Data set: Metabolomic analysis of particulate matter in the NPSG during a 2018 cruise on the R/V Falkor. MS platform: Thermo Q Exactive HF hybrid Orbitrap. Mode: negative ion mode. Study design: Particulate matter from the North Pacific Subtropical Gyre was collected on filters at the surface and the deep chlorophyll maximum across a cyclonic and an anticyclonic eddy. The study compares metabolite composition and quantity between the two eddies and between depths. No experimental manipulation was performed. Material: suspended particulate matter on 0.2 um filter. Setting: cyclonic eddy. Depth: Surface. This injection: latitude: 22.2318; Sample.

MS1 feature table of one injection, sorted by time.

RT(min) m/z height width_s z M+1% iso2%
20.33 220.950 3.2e5 11 - - -
20.33 93.033 2.4e5 25 - - -
20.33 144.056 2.4e5 35 - - -
20.33 191.057 1.1e5 5 - - -
20.35 365.884 2.9e5 8 - - -
20.35 74.961 2.3e5 20 - - -
20.35 610.799 2.0e5 9 - - -
20.35 386.863 1.6e5 8 - - -
20.36 452.353 2.6e5 20 - - -
20.36 442.867 2.3e5 13 - - -
20.38 434.844 6.1e5 48 - - -
20.38 75.008 2.3e5 8 - - -
20.38 199.170 1.4e5 7 - - -
20.39 459.860 2.0e5 29 - - -
20.39 345.380 1.4e5 9 - - -
20.39 80.916 1.3e5 16 - - -
20.41 60.947 3.8e5 35 - - -
20.41 61.036 3.2e5 31 - - -
20.41 168.961 2.8e5 82 - - -
20.41 102.989 2.3e5 11 - - -
20.41 238.913 2.1e5 8 - - -
20.41 116.933 1.3e5 8 - - -
20.42 239.929 5.1e5 28 - - -
20.42 61.017 4.8e5 7 - - -
20.42 284.905 3.8e5 21 - - -
20.42 227.347 3.1e5 40 - - -
20.42 459.842 2.1e5 10 - - -
20.42 736.760 1.7e5 8 - - -
20.44 485.839 2.2e5 23 - - -
20.45 431.855 2.6e5 16 - - -
20.45 82.974 1.9e5 19 - - -
20.45 60.974 1.6e5 24 - - -
20.45 134.972 1.3e5 6 - - -
20.47 486.854 1.5e5 7 - - -
20.47 96.911 1.1e5 8 - - -
20.48 113.034 2.1e5 19 - - -
20.48 492.829 1.5e5 9 - - -
20.48 157.123 1.5e5 11 - - -
20.50 590.812 6.1e5 10 - - -
20.50 60.870 5.9e5 4 - - -
20.50 451.852 4.2e5 29 - - -
20.50 537.821 3.0e5 24 - - -
20.50 288.887 2.6e5 34 - - -
20.50 129.055 1.8e5 15 - - -
20.50 564.823 1.8e5 19 - - -
20.50 352.862 1.8e5 16 - - -
20.50 855.722 1.7e5 6 - - -
20.51 398.870 4.8e5 5 - - -
20.51 354.892 4.0e5 26 - - -
20.51 368.872 1.8e5 12 - - -
20.51 392.855 1.5e5 10 - - -
20.53 61.037 2.1e5 12 - - -
20.53 238.913 1.9e5 5 - - -
20.54 557.816 3.5e5 31 - - -
20.54 380.872 2.4e5 22 - - -
20.54 230.924 1.9e5 23 - - -
20.54 100.039 1.6e5 7 - - -
20.56 443.853 4.5e5 27 - - -
20.56 610.797 2.8e5 46 - - -
20.56 792.744 1.9e5 8 - - -
20.56 416.900 1.7e5 13 - - -
20.57 118.040 5.6e5 7 - - -
20.57 323.899 4.1e5 39 - - -
20.57 728.762 3.2e5 13 - - -
20.57 760.085 2.7e5 12 - - -
20.57 94.029 1.7e5 9 - - -
20.57 73.028 1.4e5 7 - - -
20.57 250.940 1.2e5 9 - - -
20.59 504.834 4.1e5 30 - - -
20.59 251.919 3.7e5 28 - - -
20.59 111.019 3.1e5 20 - - -
20.59 113.035 1.8e5 7 - - -
20.59 720.767 1.8e5 8 - - -
20.59 190.073 1.5e5 12 - - -
20.60 86.024 5.1e5 12 - - -
20.60 622.796 4.9e5 28 - - -
20.60 82.040 4.0e5 11 - - -
20.60 270.917 3.8e5 19 - - -
20.60 258.909 3.3e5 22 - - -
20.60 60.957 2.9e5 27 - - -
20.60 314.917 2.6e5 32 - - -
20.60 814.730 2.1e5 10 - - -
20.62 90.009 3.5e5 22 - - -
20.62 189.078 3.3e5 26 - - -
20.62 160.051 2.9e5 23 - - -
20.62 116.024 2.9e5 13 - - -
20.62 146.035 2.5e5 9 - - -
20.62 61.009 2.2e5 11 - - -
20.62 139.050 2.1e5 8 - - -
20.62 697.771 2.1e5 13 - - -
20.62 591.804 2.1e5 14 - - -
20.62 89.023 1.1e5 6 - - -
20.65 500.816 3.4e5 14 - - -
20.65 630.795 3.1e5 27 - - -
20.65 286.891 2.8e5 47 - - -
20.65 61.003 2.7e5 13 - - -
20.65 310.935 2.0e5 32 - - -
20.66 419.868 5.5e5 47 - - -
20.66 251.421 4.3e5 47 - - -
20.66 675.280 4.0e5 9 - - -
20.66 61.027 3.2e5 45 - - -
20.66 377.382 2.5e5 17 - - -
20.66 60.979 1.9e5 8 - - -
20.68 196.935 2.2e5 18 - - -
20.68 114.985 2.2e5 12 - - -
20.69 186.078 3.8e5 7 - - -
20.69 343.897 3.4e5 53 - - -
20.69 246.898 3.1e5 36 - - -
20.69 694.807 2.0e5 8 - - -
20.71 377.881 2.0e5 9 - - -
20.72 237.932 2.3e5 17 - - -
20.72 119.024 2.2e5 9 - - -
20.72 207.953 2.1e5 11 - - -
20.72 75.993 1.8e5 8 - - -
20.72 173.082 1.4e5 11 - - -
20.74 682.768 4.0e5 14 - - -
20.75 376.907 2.2e5 15 - - -
20.75 644.790 1.6e5 8 - - -
20.75 225.968 1.6e5 4 - - -
20.76 65.997 5.5e5 8 - - -
20.76 130.040 5.5e5 14 - - -
20.76 108.019 5.2e5 4 - - -
20.76 123.055 4.7e5 7 - - -
20.76 97.040 4.2e5 24 - - -
20.76 93.008 3.2e5 10 - - -
20.76 138.066 2.6e5 8 - - -
20.76 173.046 2.4e5 16 - - -
20.76 187.062 2.2e5 14 - - -
20.78 95.024 6.0e5 7 - - -
20.78 125.035 4.4e5 8 - - -
20.78 69.008 3.2e5 5 - - -
20.78 273.925 2.1e5 15 - - -
20.78 150.030 1.8e5 5 - - -
20.79 728.262 3.2e5 48 - - -
20.79 845.725 2.6e5 6 - - -
20.79 606.782 2.1e5 12 - - -
20.79 114.018 2.0e5 5 - - -
20.79 87.044 1.8e5 7 - - -
20.79 767.747 1.8e5 10 - - -
20.81 833.727 5.0e5 5 - - -
20.81 60.974 2.4e5 13 - - -
20.81 101.035 1.5e5 7 - - -
20.82 177.947 3.2e5 33 - - -
20.82 61.998 1.8e5 5 - - -
20.84 185.975 2.5e5 62 - - -
20.84 711.765 2.3e5 23 - - -
20.84 811.761 1.5e5 12 - - -
20.84 129.055 1.4e5 8 - - -
20.85 185.971 2.1e5 40 - - -
20.85 512.823 2.0e5 9 - - -
20.85 750.762 1.9e5 6 - - -
20.85 588.806 1.7e5 5 - - -
20.87 681.435 2.2e5 13 - - -
20.87 112.985 1.9e5 10 - - -
20.87 311.882 1.8e5 11 - - -
20.88 525.833 3.4e5 30 - - -
20.90 675.779 3.2e5 32 - - -
20.90 61.027 3.2e5 44 - - -
20.90 114.935 2.4e5 27 - - -
20.90 93.033 1.8e5 11 - - -
20.93 302.891 2.6e5 8 - - -
20.94 149.046 3.9e5 4 - - -
20.94 735.750 3.5e5 29 - - -
20.94 111.019 2.9e5 10 - - -
20.94 527.831 2.8e5 15 - - -
20.96 629.783 4.9e5 38 - - -
20.96 227.349 3.8e5 5 - - -
20.96 61.036 3.2e5 16 - - -
20.96 842.721 2.8e5 8 - - -
20.96 135.944 2.0e5 12 - - -
20.96 614.303 1.6e5 10 - - -
20.97 470.838 5.9e5 32 - - -
20.97 61.017 5.2e5 17 - - -
20.97 821.719 3.6e5 13 - - -
20.97 747.087 2.4e5 10 - - -
20.97 630.795 2.3e5 10 - - -
20.97 141.965 2.1e5 9 - - -
20.97 91.021 2.1e5 4 - - -
20.97 834.228 2.0e5 9 - - -
20.99 689.440 6.0e5 5 - - -
20.99 841.713 2.2e5 10 - - -
21.00 800.731 3.3e5 17 - - -
21.00 270.943 2.8e5 29 - - -
21.00 137.035 2.8e5 12 - - -
21.00 284.906 2.7e5 14 - - -
21.00 243.919 2.6e5 17 - - -
21.00 676.445 2.4e5 7 - - -
21.00 87.008 1.9e5 23 - - -
21.02 175.062 4.4e5 30 - - -
21.02 186.078 3.5e5 7 - - -
21.02 814.233 3.3e5 16 - - -
21.02 747.248 2.4e5 13 2 85 -
21.02 817.731 2.0e5 7 - - -
21.03 118.040 6.2e5 21 - - -
21.03 149.046 5.7e5 4 - - -
21.03 98.024 4.8e5 13 - - -
21.03 133.051 4.7e5 4 - - -
21.03 157.051 4.7e5 7 - - -
21.03 93.008 4.7e5 7 - - -
21.03 108.019 4.5e5 20 - - -
